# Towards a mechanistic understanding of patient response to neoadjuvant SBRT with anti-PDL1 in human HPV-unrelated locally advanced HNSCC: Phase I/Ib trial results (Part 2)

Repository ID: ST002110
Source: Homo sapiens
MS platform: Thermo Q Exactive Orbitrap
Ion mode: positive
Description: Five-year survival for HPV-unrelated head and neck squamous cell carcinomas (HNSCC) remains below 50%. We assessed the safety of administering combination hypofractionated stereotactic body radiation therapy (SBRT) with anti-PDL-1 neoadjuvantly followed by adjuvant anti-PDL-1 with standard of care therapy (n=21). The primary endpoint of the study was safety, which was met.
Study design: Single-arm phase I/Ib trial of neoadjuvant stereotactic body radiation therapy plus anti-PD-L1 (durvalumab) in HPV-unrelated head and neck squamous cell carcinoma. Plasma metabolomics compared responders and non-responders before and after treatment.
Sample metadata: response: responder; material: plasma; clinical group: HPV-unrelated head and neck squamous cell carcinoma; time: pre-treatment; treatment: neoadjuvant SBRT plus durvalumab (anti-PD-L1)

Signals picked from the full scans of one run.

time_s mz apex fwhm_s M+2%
80 197.992 3.4e4 20 -
80 88.023 3.4e4 34 -
80 155.990 3.0e4 19 -
81 112.519 4.4e4 2 -
81 167.963 3.8e4 11 -
81 143.107 2.8e4 24 -
81 141.959 3.5e5 50 -
81 171.993 3.4e5 43 -
81 190.993 2.8e5 16 -
81 190.979 2.3e5 11 -
81 186.956 2.1e5 32 -
81 167.977 1.4e5 14 -
81 192.976 1.3e5 13 -
81 130.966 1.3e5 36 -
81 141.979 1.2e5 19 -
81 126.103 1.1e5 15 -
81 151.950 5.9e4 11 -
81 182.947 4.5e4 10 -
81 161.003 4.3e4 13 -
81 98.955 3.2e4 27 -
81 164.995 3.1e4 10 -
81 102.535 2.8e4 4 -
81 139.098 2.5e4 4 -
81 164.067 2.5e4 4 -
81 208.039 2.3e4 3 -
82 162.998 3.7e5 14 -
82 176.972 1.1e5 20 -
82 109.515 7.4e4 15 -
82 163.965 3.8e4 31 -
82 108.517 2.0e5 16 -
82 140.982 1.3e5 19 -
82 148.977 8.8e4 32 -
82 99.013 5.3e4 4 -
82 116.966 5.1e4 21 -
82 162.002 4.0e4 13 -
82 163.998 2.8e4 13 -
82 169.960 2.5e4 6 -
82 114.971 2.2e4 4 -
82 126.055 2.2e4 15 -
82 131.974 1.4e5 30 -
82 159.969 1.3e5 37 -
82 534.941 6.5e4 13 -
82 133.975 6.0e4 35 -
82 577.927 3.5e4 11 -
82 142.967 2.9e4 26 -
82 121.971 2.7e4 14 -
82 125.060 2.5e4 7 -
82 151.075 2.3e4 14 -
83 137.987 3.2e5 30 -
83 380.009 2.1e5 26 -
83 362.983 1.2e5 18 -
83 176.013 8.9e4 35 -
83 194.975 8.1e4 11 -
83 156.966 4.2e4 30 -
83 125.964 3.1e4 32 -
83 209.153 2.2e4 7 -
83 328.983 1.8e4 4 -
83 99.055 6.2e4 49 -
83 127.075 4.4e4 24 -
83 188.997 3.0e4 11 -
83 136.062 2.9e4 14 -
83 191.956 2.3e4 3 -
83 96.961 2.2e4 4 -
83 195.138 2.2e4 8 -
83 122.096 2.1e4 2 -
83 149.966 1.8e4 3 -
83 112.519 5.2e4 3 -
83 205.016 3.1e4 15 -
83 350.029 1.9e4 3 -
84 101.096 2.2e4 4 -
84 241.216 2.1e4 4 -
84 142.097 2.1e4 3 -
85 185.153 2.2e4 3 -
85 171.138 2.0e4 4 -
85 131.533 3.0e5 2 -
85 132.531 9.9e4 4 -
85 248.042 5.1e4 14 -
85 189.997 3.4e4 14 -
85 192.990 2.6e4 7 -
86 208.045 7.8e4 17 -
86 147.065 2.7e4 13 -
86 140.011 2.2e4 3 -
86 172.169 2.1e4 3 -
86 152.036 1.8e4 3 -
86 125.529 3.1e4 3 -
86 227.200 2.8e4 3 -
86 135.117 2.1e4 5 -
86 112.076 2.1e4 2 -
87 137.096 2.4e4 3 -
87 205.045 2.7e4 14 -
87 135.970 2.3e4 11 -
87 99.013 4.4e4 2 -
87 250.147 2.3e4 4 -
88 103.054 5.1e4 9 -
88 121.084 1.1e5 15 -
88 236.039 1.0e5 22 -
88 658.739 3.0e4 15 -
88 183.029 2.7e4 13 -
88 211.131 2.2e4 6 -
88 145.133 7.0e4 14 -
88 144.138 7.0e4 16 -
88 85.065 5.5e4 57 -
88 92.070 3.7e4 15 -
88 730.746 3.1e4 14 -
88 139.087 3.0e4 13 -
88 157.097 2.3e4 11 -
88 224.128 2.3e4 6 -
88 185.115 2.2e4 2 -
88 269.211 1.9e4 6 -
89 104.107 3.0e5 12 -
89 280.162 1.0e5 60 -
89 162.149 6.7e4 12 -
89 148.097 5.2e4 17 -
89 748.697 5.0e4 22 -
89 127.123 4.4e4 10 -
89 141.102 4.3e4 11 -
89 221.060 4.1e4 14 -
89 159.113 3.5e4 15 -
89 755.704 3.1e4 5 -
89 706.669 2.6e4 3 -
89 76.076 2.6e4 3 -
89 115.039 2.4e4 3 -
89 149.940 2.4e4 3 -
89 337.014 2.4e4 2 -
89 750.693 2.3e4 3 -
89 117.102 6.4e4 15 -
89 142.123 4.9e4 5 -
89 113.060 4.8e4 56 -
89 712.751 4.5e4 18 -
89 359.903 3.3e4 12 -
89 83.085 3.1e4 19 -
89 114.971 2.7e4 6 -
89 704.673 2.6e4 6 -
89 70.013 2.5e4 10 -
89 179.092 2.4e4 13 -
89 776.726 2.3e4 3 -
89 723.707 2.3e4 3 -
89 376.379 2.1e4 6 -
89 314.962 1.9e4 2 -
89 252.070 3.3e5 18 -
89 209.092 7.0e4 8 -
89 100.039 6.2e4 49 -
89 112.520 6.2e4 6 -
89 120.102 5.1e4 6 -
89 758.727 4.5e4 19 -
89 99.013 4.3e4 2 -
89 184.026 3.4e4 9 -
89 125.060 2.6e4 9 -
89 78.999 2.4e4 6 -
89 235.092 1.9e4 3 -
90 537.896 4.3e4 22 -
90 375.954 2.4e4 2 -
90 192.065 2.2e4 5 -
90 539.867 8.1e4 7 -
90 250.075 4.3e4 12 -
90 712.723 2.7e4 3 -
90 541.863 2.7e4 6 -
91 157.994 2.8e4 10 -
91 235.169 2.7e4 25 -
91 185.153 2.6e4 15 -
91 229.055 5.5e4 16 -
91 176.128 2.5e4 13 -
91 313.925 2.3e4 2 -
92 375.878 1.0e5 17 -
92 91.054 2.3e4 2 -
92 234.170 3.3e4 9 -
92 76.076 2.2e4 4 -
92 674.808 1.1e5 18 -
92 128.107 8.6e4 22 -
92 112.519 5.1e4 3 -
92 504.898 4.1e4 17 -
92 118.065 4.0e4 18 -
92 251.074 3.7e4 10 -
92 727.708 3.6e4 14 -
92 507.911 3.1e4 9 -
92 144.081 2.8e4 9 -
92 359.368 2.5e4 6 -
92 250.147 2.1e4 6 -
92 196.993 2.0e4 2 -
92 122.096 2.0e4 2 -
92 129.091 1.9e4 4 -
93 224.076 3.9e5 17 -
93 779.855 3.8e5 8 -
93 377.876 5.8e4 17 -
93 283.263 5.4e4 62 -
93 342.957 4.0e4 10 -
93 444.851 4.0e4 12 -
93 702.749 3.3e4 14 -
93 126.055 2.7e4 13 -
93 317.948 2.7e4 6 -
93 187.050 2.6e4 6 -
93 682.751 2.5e4 8 -
93 135.117 2.5e4 13 -
93 347.012 2.2e4 3 -
93 183.032 2.2e4 3 -
93 717.699 1.9e5 19 -
93 675.836 1.4e5 12 -
93 722.708 1.1e5 15 -
93 731.704 1.0e5 12 -
93 674.757 5.5e4 10 -
93 137.096 3.1e4 5 -
93 669.702 3.1e4 17 -
93 181.122 3.1e4 28 -
93 314.962 2.6e4 6 -
93 577.927 2.2e4 4 -
93 250.091 1.9e4 3 -
93 318.956 2.3e5 10 -
93 714.701 1.1e5 15 -
93 487.870 8.1e4 9 -
93 236.074 6.4e4 29 -
93 759.696 5.3e4 18 -
93 698.730 5.2e4 12 -
93 160.133 4.7e4 12 -
93 712.723 2.7e4 3 -
93 759.726 2.2e4 6 -
93 111.080 1.9e4 3 -
93 185.115 1.6e4 3 -
94 192.053 1.3e5 8 -
94 362.972 7.2e4 9 -
94 189.066 3.9e4 7 -
94 254.067 3.7e4 13 -
94 157.122 2.7e4 11 -
94 130.123 2.6e4 13 -
94 252.174 2.5e4 10 -
94 195.138 2.2e4 13 -
94 716.700 1.3e5 18 -
94 652.733 8.5e4 9 -
94 292.912 7.9e4 14 -
94 148.039 5.0e4 10 -
94 73.065 4.6e4 36 -
94 694.714 4.3e4 18 -
94 642.737 3.9e4 4 -
94 718.859 3.2e4 8 -
94 707.669 2.7e4 10 -
94 731.855 2.3e4 11 -
94 753.746 1.9e4 2 -
94 152.938 1.7e4 2 -
94 313.425 8.8e4 7 -
94 220.051 2.8e4 26 -
94 227.200 2.6e4 8 -
94 225.079 2.5e4 3 -
94 187.008 2.1e4 5 -
95 506.909 2.1e5 23 -
95 655.800 7.5e4 7 -
95 367.892 6.1e4 15 -
95 222.080 4.3e4 15 -
95 199.169 3.9e4 48 -
95 219.040 3.7e4 6 -
95 241.216 3.2e4 14 -
95 377.377 1.7e5 15 -
95 235.071 1.6e5 20 -
95 223.079 4.9e4 14 -
95 531.922 3.7e4 33 -
95 314.424 3.5e4 10 -
95 376.962 2.8e4 11 -
95 676.837 2.2e4 6 -
95 132.065 2.2e4 2 -
95 757.727 4.9e4 9 -
95 293.910 3.5e4 19 -
95 165.091 2.7e4 5 -
95 209.153 2.3e4 9 -
96 703.824 4.6e4 23 -
96 375.954 2.2e4 5 -
96 347.013 2.2e4 2 -
96 376.878 1.2e5 14 -
96 226.072 3.9e4 15 -
96 313.925 2.8e4 8 -
96 70.073 2.8e4 8 -
97 146.081 2.3e4 16 -
97 95.044 2.1e4 3 -
97 235.092 1.5e4 2 -
97 221.060 2.8e4 7 -
97 139.087 2.8e4 6 -
98 369.351 5.9e4 11 -
98 153.127 4.2e4 26 -
98 755.703 2.8e4 5 -
98 771.768 2.8e4 7 -
98 673.812 2.6e4 9 -
98 519.884 2.0e4 3 -
98 707.668 2.3e4 3 -
98 237.221 2.0e4 7 -
98 250.038 1.6e4 2 -
98 245.034 7.6e4 10 -
98 208.014 2.5e4 2 -
98 205.016 2.3e4 2 -
99 69.070 4.0e5 18 -
99 408.041 2.8e4 5 -
99 381.013 2.1e4 3 -
99 112.519 5.8e4 5 -
99 122.534 4.2e4 7 -
99 207.016 3.5e4 25 -
99 699.864 2.1e4 2 -
99 157.097 2.0e4 2 -
100 211.064 3.6e4 5 -
100 195.087 3.4e4 47 -
100 534.941 2.7e4 4 -
100 139.050 2.4e4 3 -
100 118.050 2.5e4 12 -
100 223.096 1.9e4 7 -
100 171.138 1.9e4 2 -
101 152.939 3.1e4 6 -
101 88.503 3.0e4 7 -
101 163.965 2.7e4 13 -
101 204.967 2.3e4 5 -
101 194.117 4.0e5 2 -
101 125.071 7.3e4 5 -
101 147.029 6.5e4 5 -
101 289.980 4.4e4 6 -
101 349.017 4.0e4 9 -
101 294.101 3.5e4 7 -
101 139.003 3.4e4 5 -
101 72.044 3.0e4 5 -
101 687.864 2.9e4 3 -
101 235.092 2.2e4 3 -
101 134.928 1.9e4 3 -
102 79.021 2.7e5 68 -
102 215.128 1.2e5 8 -
102 99.014 4.8e4 8 -
102 287.979 3.5e4 5 -
102 127.967 3.4e4 6 -
102 118.122 3.1e4 2 -
102 197.992 2.9e4 11 -
102 160.097 2.5e4 6 -
102 133.930 2.5e4 4 -
102 159.101 1.8e4 3 -
102 122.096 3.1e5 2 -
102 103.050 1.2e5 63 -
102 129.102 9.4e4 2 -
102 208.133 7.4e4 3 -
102 116.143 3.5e4 1 -
102 158.081 3.2e4 8 -
102 203.994 2.7e4 4 -
102 128.951 3.3e5 8 -
102 151.096 1.5e5 4 -
102 166.097 4.1e4 1 -
102 747.698 3.7e4 24 -
102 219.019 3.5e4 9 -
102 101.096 2.8e4 17 -
102 127.972 2.3e4 4 -
102 85.028 2.2e4 9 -
103 220.118 2.0e5 2 -
103 227.982 9.7e4 7 -
103 165.112 9.0e4 2 -
103 144.102 8.5e4 3 -
103 521.901 6.9e4 2 -
103 120.025 4.8e4 3 -
103 195.122 3.1e5 2 -
103 90.507 2.0e5 3 -
103 243.099 2.0e5 2 -
103 169.977 1.9e5 10 -
103 111.984 1.6e5 10 -
103 152.995 1.3e5 7 -
103 192.138 1.1e5 1 -
103 391.284 6.6e4 60 -
103 155.070 5.9e4 4 -
103 188.978 4.6e4 8 -
103 125.529 4.1e4 5 -
103 140.962 3.5e4 8 -
103 140.011 3.1e4 5 -
103 150.128 2.7e5 3 -
103 145.979 2.7e5 1 -
103 189.979 2.3e5 2 -
103 141.993 2.2e5 8 -
103 125.107 1.9e5 2 -
103 143.118 1.1e5 1 -
103 191.978 1.1e5 1 -
103 147.977 1.0e5 2 -
103 165.983 8.9e4 4 -
103 148.953 8.2e4 1 -
103 182.962 7.6e4 8 -
103 112.967 7.0e4 6 -
103 98.961 6.6e4 9 -
103 208.190 6.5e4 4 -
103 149.988 5.9e4 3 -
103 178.949 5.4e4 4 -
103 98.060 5.3e4 20 -
103 174.953 5.3e4 5 -
103 381.985 4.1e4 4 -
103 350.015 3.8e4 7 -
103 142.983 3.1e4 3 -
104 170.060 2.8e5 1 -
104 215.016 2.8e5 7 -
104 174.957 2.7e5 6 -
104 256.175 2.2e5 1 -
104 180.159 2.2e5 2 -
104 130.065 2.2e5 2 -
104 172.956 2.2e5 6 -
104 143.072 1.7e5 2 -
104 177.951 1.3e5 5 -
104 176.953 1.2e5 5 -
104 203.091 1.1e5 1 -
104 170.117 1.1e5 2 -
104 69.045 9.3e4 5 -
104 213.146 9.2e4 36 -
104 165.031 7.6e4 62 -
104 794.841 7.0e4 2 -
104 228.007 6.6e4 7 -
104 354.284 4.8e4 5 -
104 155.990 3.8e4 5 -
104 261.144 4.1e5 1 -
